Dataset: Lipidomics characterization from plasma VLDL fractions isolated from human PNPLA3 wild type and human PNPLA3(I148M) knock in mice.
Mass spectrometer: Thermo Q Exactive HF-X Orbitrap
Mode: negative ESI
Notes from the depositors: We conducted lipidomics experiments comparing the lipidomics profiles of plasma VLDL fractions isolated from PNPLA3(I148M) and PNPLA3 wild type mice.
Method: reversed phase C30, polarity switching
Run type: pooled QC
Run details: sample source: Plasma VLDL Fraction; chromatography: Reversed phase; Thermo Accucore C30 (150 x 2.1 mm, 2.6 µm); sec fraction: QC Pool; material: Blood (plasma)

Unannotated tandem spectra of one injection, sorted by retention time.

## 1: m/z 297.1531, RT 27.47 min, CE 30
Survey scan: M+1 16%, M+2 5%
strong (>30%): 297.1529
medium (5-30%): 212.6885 212.7064 214.4970 214.5076
weak (<5%): 50.9958 56.6183 79.3608 86.2424 90.1853 105.3337 107.7519 109.5479 145.2008 205.3096 214.4873 233.4811 246.4918

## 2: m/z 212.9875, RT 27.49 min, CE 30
strong (>30%): 128.0092
medium (5-30%): 68.9946 112.9845 118.9231 168.9884
weak (<5%): 57.9879 60.9852 93.9805 161.1920 183.0777 191.9849

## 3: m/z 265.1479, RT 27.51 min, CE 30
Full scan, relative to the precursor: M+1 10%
strong (>30%): 265.1477
medium (5-30%): 50.9526 81.0407 82.0791 96.9592 112.9851

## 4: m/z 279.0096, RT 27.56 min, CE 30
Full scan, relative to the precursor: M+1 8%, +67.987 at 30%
strong (>30%): 128.0092 213.0232
medium (5-30%): 55.9949 116.0718 165.0682 232.9241 267.1473

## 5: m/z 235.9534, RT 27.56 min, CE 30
strong (>30%): 61.9873
medium (5-30%): 55.8070 69.3707 71.4862 106.2590 192.4241 213.9739 214.4919 214.5021 216.6962

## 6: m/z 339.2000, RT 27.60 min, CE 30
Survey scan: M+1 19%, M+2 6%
strong (>30%): 339.1999
medium (5-30%): 69.9044 82.0459 84.1185 200.1351 212.0633 212.0779 212.0833 224.1615 238.1268 276.1089 277.1157 279.7241 307.7511 315.8743

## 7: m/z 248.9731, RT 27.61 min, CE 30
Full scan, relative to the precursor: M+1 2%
strong (>30%): 248.9731
weak (<5%): 248.9426 248.9972 249.0035 249.0449

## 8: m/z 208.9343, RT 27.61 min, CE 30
strong (>30%): 66.9859 98.8663 112.9844 147.1713 156.0359 162.2057 205.8448

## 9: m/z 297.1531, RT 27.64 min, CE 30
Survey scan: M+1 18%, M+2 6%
strong (>30%): 297.1530
weak (<5%): 125.9178 173.8896

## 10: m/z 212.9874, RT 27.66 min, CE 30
strong (>30%): 128.0092
medium (5-30%): 61.9874 112.9846 118.9232 168.9888
weak (<5%): 62.0630 116.0479 139.1010 169.1225 192.8304

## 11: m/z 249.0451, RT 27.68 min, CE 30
strong (>30%): 248.9731
weak (<5%): 248.9426 248.9974 249.0036 249.0451

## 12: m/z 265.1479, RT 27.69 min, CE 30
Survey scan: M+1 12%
strong (>30%): 210.2781 210.2909 265.1480
medium (5-30%): 50.3437 55.7672 66.0225 86.5147 148.6027 247.9951

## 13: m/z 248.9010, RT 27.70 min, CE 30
strong (>30%): 248.9731
weak (<5%): 248.9011 248.9427 248.9972 249.0035

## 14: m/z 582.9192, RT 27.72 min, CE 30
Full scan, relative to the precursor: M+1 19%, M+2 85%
strong (>30%): 56.0171 72.0485 158.1276 202.8869 210.2614 278.2134 308.1398 421.8987

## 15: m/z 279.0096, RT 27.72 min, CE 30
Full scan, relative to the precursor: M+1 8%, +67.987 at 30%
strong (>30%): 128.0092
medium (5-30%): 66.0381 69.9940 72.1063 104.0971 106.8792 135.0594 161.8157 213.0212 213.0418 232.9248

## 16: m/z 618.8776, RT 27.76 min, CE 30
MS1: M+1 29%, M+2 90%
strong (>30%): 214.4995
medium (5-30%): 51.1866 53.4235 54.0343 58.6142 66.5445 78.5783 88.7571 109.9263 181.2812 231.3134 237.8564 258.4162

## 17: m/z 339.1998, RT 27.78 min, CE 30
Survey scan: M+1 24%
strong (>30%): 339.1997
medium (5-30%): 53.9378 71.9841 140.9963 212.0641 212.0822 280.2271

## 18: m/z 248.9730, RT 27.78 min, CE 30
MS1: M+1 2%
strong (>30%): 248.9730
weak (<5%): 248.8979 248.9425 248.9971 249.0033

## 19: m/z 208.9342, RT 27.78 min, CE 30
strong (>30%): 50.4533 60.0102 74.5594 80.2677 84.4529 112.9844 128.5845 138.4300 164.8866 189.5621 190.7066

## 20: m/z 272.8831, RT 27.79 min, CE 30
strong (>30%): 116.9275 213.1337
medium (5-30%): 112.9969 183.7984 184.8525 213.1519 238.2786 272.8834

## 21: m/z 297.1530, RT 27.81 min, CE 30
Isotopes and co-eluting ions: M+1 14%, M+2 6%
strong (>30%): 297.1530
weak (<5%): 62.0593 148.8709 207.2613 283.0419

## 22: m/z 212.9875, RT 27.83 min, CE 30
strong (>30%): 128.0092
medium (5-30%): 112.9846 118.9232 168.9886
weak (<5%): 68.9946 82.0560 103.8689 174.9535 198.0644

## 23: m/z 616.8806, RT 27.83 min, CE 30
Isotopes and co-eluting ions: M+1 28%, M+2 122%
strong (>30%): 210.1749 210.1936
medium (5-30%): 56.0830 62.9231 126.1176 158.9742 210.1437 210.1584 210.2098 232.7513 256.2688 346.8317 524.9135 577.0349

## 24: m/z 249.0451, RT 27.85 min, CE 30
strong (>30%): 248.9731
weak (<5%): 248.9424 249.0031 249.0453

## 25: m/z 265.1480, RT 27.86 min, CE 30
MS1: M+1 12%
strong (>30%): 265.1478
medium (5-30%): 52.9504 172.1540 180.2108 189.0892

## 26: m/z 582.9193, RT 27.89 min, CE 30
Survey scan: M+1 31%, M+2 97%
strong (>30%): 53.9692 59.9687 74.9821 76.9407 83.0523 115.9195 135.1561 210.2672 407.0599 573.1644

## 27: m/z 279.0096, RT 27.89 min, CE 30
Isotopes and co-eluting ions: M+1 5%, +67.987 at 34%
strong (>30%): 128.0092 213.0278
medium (5-30%): 213.0123 244.1333 259.8109

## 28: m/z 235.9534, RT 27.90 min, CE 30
strong (>30%): 61.9872
medium (5-30%): 51.9411 55.9933 75.0455 148.9998 182.1685 213.9805 218.9906

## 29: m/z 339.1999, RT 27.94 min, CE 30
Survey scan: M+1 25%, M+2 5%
strong (>30%): 339.1997
medium (5-30%): 67.0503 91.0871 116.9218 125.9649 144.0097 212.0625 212.0819 273.3388

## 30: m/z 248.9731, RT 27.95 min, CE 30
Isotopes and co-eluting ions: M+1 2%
strong (>30%): 248.9731
weak (<5%): 248.9422 248.9974 249.0032 249.0412
